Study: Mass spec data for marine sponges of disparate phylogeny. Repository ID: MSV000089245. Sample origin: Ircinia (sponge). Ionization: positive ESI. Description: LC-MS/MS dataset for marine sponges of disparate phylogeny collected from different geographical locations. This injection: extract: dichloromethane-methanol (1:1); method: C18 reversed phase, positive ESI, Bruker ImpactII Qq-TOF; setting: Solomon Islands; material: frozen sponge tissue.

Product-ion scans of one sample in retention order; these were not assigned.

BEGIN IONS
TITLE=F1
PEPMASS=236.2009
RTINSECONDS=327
105.0703 53
236.2008 999
END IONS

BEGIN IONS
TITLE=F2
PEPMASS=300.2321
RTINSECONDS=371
160.1122 85
186.1282 219
200.1437 102
214.1599 56
215.1664 52
298.0495 41
298.2363 59
300.2326 999
END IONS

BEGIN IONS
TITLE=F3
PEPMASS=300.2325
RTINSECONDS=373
146.0962 51
160.1122 102
186.1276 172
200.1438 88
214.1591 69
215.1668 86
298.2191 57
300.2322 999
END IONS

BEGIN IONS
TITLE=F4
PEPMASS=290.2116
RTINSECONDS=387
84.0813 48
105.0699 84
133.1011 56
134.0960 59
282.1734 63
288.2313 86
290.2115 999
END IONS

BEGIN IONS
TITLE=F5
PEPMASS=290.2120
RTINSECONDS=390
84.0801 48
105.0703 49
134.0960 51
282.1730 66
288.2330 85
290.2118 999
END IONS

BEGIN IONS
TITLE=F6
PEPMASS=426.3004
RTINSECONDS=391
288.1969 44
322.2369 49
408.2900 34
410.3059 49
426.3002 999
END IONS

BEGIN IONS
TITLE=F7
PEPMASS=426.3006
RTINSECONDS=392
174.1281 22
288.1964 62
322.2381 31
408.2884 30
410.3041 50
426.3003 999
END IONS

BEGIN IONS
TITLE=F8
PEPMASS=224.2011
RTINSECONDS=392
222.2207 163
224.2007 999
END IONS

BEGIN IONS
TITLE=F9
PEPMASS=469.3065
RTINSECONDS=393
86.0969 49
152.1067 70
303.2070 192
305.2228 50
469.3059 999
END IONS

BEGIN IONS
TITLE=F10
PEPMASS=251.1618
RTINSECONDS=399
250.1578 48
251.1617 999
END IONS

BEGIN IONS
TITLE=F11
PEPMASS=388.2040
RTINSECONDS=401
91.0538 61
105.0696 36
119.0849 66
143.0849 48
145.1008 32
157.1017 32
185.1328 42
386.1889 107
386.2686 117
388.2037 999
END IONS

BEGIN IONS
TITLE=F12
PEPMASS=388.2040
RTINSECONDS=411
91.0545 78
105.0699 32
117.0696 32
119.0856 56
127.0312 32
131.0860 43
143.0854 34
185.1326 40
386.2688 73
388.2038 999
END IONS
